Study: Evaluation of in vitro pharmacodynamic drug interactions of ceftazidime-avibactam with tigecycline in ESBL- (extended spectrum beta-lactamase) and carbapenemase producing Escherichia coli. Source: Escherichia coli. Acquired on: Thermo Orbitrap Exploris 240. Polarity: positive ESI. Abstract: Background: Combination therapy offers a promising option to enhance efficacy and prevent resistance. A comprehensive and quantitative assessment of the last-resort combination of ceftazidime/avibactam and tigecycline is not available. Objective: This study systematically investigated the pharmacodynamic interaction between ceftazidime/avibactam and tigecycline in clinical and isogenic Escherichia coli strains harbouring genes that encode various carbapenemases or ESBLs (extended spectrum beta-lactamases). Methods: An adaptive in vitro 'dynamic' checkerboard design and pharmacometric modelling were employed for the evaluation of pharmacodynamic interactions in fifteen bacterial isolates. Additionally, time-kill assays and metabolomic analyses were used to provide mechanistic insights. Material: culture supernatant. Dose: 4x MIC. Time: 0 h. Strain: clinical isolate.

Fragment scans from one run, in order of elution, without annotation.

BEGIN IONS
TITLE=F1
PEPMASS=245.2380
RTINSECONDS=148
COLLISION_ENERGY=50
86.096 999
END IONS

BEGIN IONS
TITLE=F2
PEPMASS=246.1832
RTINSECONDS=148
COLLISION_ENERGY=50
86.096 999
87.100 653
END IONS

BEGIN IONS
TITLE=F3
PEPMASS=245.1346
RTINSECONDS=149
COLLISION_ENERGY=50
86.096 999
228.424 51
END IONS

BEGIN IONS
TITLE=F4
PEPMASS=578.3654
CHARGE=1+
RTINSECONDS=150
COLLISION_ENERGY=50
70.065 999
85.930 344
86.096 698
200.894 286
244.802 260
289.213 263
391.199 280
END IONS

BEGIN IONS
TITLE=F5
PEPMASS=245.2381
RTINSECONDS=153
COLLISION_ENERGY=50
69.070 59
86.096 999
END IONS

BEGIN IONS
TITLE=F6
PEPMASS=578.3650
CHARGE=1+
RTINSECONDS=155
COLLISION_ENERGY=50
70.065 256
86.097 191
120.081 108
136.314 119
163.422 103
177.401 87
228.417 999
END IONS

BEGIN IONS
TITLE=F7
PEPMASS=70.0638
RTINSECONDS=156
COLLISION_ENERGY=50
43.054 9
68.049 6
70.065 999
END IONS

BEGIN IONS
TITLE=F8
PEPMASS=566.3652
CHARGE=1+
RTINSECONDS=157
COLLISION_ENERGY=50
82.545 191
110.072 252
178.208 209
228.342 234
228.384 604
228.432 999
END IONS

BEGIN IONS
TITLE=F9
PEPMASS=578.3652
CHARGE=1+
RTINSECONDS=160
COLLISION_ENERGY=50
70.065 999
86.096 739
93.944 365
120.080 357
178.200 397
531.485 413
END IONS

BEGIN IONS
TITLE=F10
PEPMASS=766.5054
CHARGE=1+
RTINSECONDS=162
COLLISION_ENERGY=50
86.096 831
98.060 417
183.148 468
228.080 316
229.155 710
326.207 999
493.830 336
658.374 341
END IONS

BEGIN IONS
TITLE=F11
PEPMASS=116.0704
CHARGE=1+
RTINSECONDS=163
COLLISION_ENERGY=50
70.065 999
116.070 230
END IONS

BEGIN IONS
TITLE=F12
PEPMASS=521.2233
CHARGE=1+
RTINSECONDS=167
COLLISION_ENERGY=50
70.065 999
135.820 883
199.823 784
314.868 839
END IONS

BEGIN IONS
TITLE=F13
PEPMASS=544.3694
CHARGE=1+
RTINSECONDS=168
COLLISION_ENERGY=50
70.065 999
72.081 143
86.096 123
229.155 260
END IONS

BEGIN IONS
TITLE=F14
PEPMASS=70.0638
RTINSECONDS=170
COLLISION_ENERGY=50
43.054 11
68.049 7
70.065 999
END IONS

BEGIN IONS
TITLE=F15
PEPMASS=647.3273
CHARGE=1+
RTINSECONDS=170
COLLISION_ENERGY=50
70.065 999
86.096 907
166.086 702
210.075 513
432.082 474
END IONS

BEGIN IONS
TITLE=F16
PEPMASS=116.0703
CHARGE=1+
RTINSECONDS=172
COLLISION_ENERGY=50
70.065 999
116.070 220
END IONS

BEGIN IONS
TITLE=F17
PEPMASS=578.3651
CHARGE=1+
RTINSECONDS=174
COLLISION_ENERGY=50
61.869 74
70.065 415
86.096 270
104.218 64
136.542 72
193.235 73
228.408 999
228.439 211
444.565 75
456.615 93
END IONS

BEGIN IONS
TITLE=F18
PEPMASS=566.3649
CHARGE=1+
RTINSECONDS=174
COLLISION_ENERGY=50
73.146 111
89.580 106
100.395 99
155.512 110
185.684 108
228.417 999
END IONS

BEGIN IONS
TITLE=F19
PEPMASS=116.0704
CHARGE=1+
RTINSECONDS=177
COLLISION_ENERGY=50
70.065 999
116.070 228
END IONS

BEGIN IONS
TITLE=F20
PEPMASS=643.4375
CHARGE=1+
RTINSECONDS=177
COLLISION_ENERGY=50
70.065 999
86.096 259
183.149 279
242.805 102
END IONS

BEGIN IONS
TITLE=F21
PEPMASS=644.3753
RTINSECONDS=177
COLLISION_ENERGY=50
70.065 813
86.096 410
110.071 914
251.150 999
END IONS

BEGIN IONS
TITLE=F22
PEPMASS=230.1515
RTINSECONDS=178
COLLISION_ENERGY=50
70.065 999
71.068 526
72.081 31
86.096 46
END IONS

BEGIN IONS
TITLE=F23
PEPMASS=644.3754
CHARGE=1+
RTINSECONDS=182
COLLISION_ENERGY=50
70.065 636
86.097 463
110.071 817
251.150 999
300.827 360
END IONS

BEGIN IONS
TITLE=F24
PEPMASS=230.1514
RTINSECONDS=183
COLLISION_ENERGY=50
70.065 999
71.068 506
86.096 42
END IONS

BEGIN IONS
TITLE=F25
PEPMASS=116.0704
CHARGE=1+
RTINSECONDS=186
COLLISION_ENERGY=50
70.065 999
116.070 214
END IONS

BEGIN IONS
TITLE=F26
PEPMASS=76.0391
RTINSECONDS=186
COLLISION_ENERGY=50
45.095 235
47.689 222
76.039 999
END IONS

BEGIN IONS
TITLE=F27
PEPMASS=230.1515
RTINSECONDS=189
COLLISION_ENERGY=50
70.065 999
71.068 522
86.096 42
END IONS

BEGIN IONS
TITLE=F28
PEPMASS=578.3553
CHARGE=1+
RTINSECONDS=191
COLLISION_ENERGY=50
70.065 999
109.342 144
220.796 164
228.407 782
483.002 185
END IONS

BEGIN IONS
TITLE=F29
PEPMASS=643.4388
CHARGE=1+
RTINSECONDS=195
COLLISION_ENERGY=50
70.065 900
72.081 514
86.096 999
116.070 668
361.936 251
494.765 253
END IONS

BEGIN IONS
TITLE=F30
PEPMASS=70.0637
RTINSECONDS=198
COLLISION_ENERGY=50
43.054 11
68.049 7
70.065 999
END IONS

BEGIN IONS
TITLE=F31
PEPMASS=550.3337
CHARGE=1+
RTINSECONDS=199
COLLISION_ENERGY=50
64.397 177
74.769 163
202.265 177
228.398 290
228.429 999
258.707 185
284.643 232
END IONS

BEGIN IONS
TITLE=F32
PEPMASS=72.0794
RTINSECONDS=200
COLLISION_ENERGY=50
55.054 929
57.057 128
72.081 999
END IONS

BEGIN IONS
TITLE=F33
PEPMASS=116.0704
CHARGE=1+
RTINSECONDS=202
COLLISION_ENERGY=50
70.065 999
116.070 211
END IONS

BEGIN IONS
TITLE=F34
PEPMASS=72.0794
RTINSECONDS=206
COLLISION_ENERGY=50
55.054 999
57.057 146
72.081 952
END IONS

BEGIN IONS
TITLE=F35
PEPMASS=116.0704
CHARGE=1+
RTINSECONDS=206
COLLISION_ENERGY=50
70.065 999
116.070 227
END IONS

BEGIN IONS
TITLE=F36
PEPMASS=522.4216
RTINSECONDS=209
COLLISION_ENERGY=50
60.081 59
104.107 999
END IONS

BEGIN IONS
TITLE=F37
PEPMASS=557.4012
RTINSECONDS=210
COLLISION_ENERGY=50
70.065 604
72.081 975
84.081 634
85.039 389
86.096 823
225.160 796
242.187 999
536.104 414
END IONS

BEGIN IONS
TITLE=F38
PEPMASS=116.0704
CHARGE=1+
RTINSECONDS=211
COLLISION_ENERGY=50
70.065 999
116.071 209
END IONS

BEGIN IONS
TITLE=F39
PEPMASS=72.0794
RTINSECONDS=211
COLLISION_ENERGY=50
55.054 999
57.057 150
72.081 907
END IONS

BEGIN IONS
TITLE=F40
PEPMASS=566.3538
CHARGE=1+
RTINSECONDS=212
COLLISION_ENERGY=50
72.081 701
86.097 491
104.107 888
120.081 999
176.078 411
270.823 372
354.680 368
489.729 400
510.857 387
END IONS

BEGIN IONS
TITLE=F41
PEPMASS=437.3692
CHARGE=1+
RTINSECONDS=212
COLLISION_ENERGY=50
50.844 54
73.372 61
104.107 515
151.060 64
191.462 56
228.417 999
END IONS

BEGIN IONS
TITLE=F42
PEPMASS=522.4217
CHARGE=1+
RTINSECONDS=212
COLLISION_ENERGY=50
60.081 49
104.107 999
105.110 222
END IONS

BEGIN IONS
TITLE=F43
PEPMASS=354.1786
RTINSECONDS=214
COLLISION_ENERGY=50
98.097 999
130.097 954
186.774 856
275.306 935
END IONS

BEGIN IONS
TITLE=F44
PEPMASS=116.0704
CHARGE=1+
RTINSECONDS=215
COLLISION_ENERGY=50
70.065 999
116.070 215
END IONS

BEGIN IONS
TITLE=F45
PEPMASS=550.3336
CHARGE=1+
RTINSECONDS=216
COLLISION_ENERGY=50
110.072 497
235.119 999
433.995 347
456.373 348
END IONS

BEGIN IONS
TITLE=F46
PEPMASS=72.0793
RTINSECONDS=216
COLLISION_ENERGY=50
55.054 999
57.057 150
72.081 939
END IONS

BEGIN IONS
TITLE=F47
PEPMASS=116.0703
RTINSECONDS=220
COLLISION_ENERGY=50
70.065 999
116.070 196
END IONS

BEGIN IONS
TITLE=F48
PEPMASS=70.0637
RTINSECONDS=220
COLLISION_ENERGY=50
43.054 9
68.049 8
70.065 999
END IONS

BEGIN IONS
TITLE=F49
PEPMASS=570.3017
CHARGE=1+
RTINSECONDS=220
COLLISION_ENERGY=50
70.065 516
86.096 227
110.071 188
185.700 136
228.411 999
END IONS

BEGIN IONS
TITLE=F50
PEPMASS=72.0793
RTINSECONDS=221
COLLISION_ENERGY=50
55.054 999
57.057 146
72.081 901
END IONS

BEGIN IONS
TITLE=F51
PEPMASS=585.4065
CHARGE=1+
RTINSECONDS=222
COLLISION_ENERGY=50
66.047 414
70.065 999
86.097 453
133.139 371
444.848 493
452.275 439
494.021 479
END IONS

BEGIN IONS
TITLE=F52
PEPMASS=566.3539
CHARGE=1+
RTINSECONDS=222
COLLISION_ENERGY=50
72.081 364
85.993 309
86.097 439
120.081 999
219.148 336
234.977 331
END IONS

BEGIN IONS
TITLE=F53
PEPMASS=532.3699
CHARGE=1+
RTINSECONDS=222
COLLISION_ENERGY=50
72.081 595
86.096 999
143.117 347
379.652 267
435.260 462
END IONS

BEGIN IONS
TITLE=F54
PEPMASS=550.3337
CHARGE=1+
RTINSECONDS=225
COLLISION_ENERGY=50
81.549 74
111.562 72
150.468 86
228.400 676
228.432 999
335.145 79
END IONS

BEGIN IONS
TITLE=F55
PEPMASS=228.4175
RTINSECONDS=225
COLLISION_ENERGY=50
70.065 999
86.096 30
END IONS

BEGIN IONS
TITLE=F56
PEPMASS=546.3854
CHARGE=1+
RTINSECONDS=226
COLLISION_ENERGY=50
60.799 215
70.065 999
72.081 805
82.200 252
84.729 203
86.096 272
91.819 200
104.551 251
105.593 210
177.388 210
227.322 235
228.409 950
END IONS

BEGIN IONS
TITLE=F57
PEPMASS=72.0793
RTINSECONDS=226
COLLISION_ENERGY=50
55.054 999
57.057 143
72.081 945
END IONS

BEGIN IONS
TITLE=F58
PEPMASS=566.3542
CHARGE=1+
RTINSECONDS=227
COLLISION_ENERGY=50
61.943 527
65.083 569
120.081 999
510.795 729
END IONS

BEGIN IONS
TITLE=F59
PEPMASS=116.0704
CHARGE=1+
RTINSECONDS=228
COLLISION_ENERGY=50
70.065 999
116.070 216
END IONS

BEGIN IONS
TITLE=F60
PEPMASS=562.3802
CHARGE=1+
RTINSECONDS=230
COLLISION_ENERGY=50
70.065 891
72.081 491
86.097 999
186.924 432
241.992 454
274.344 457
END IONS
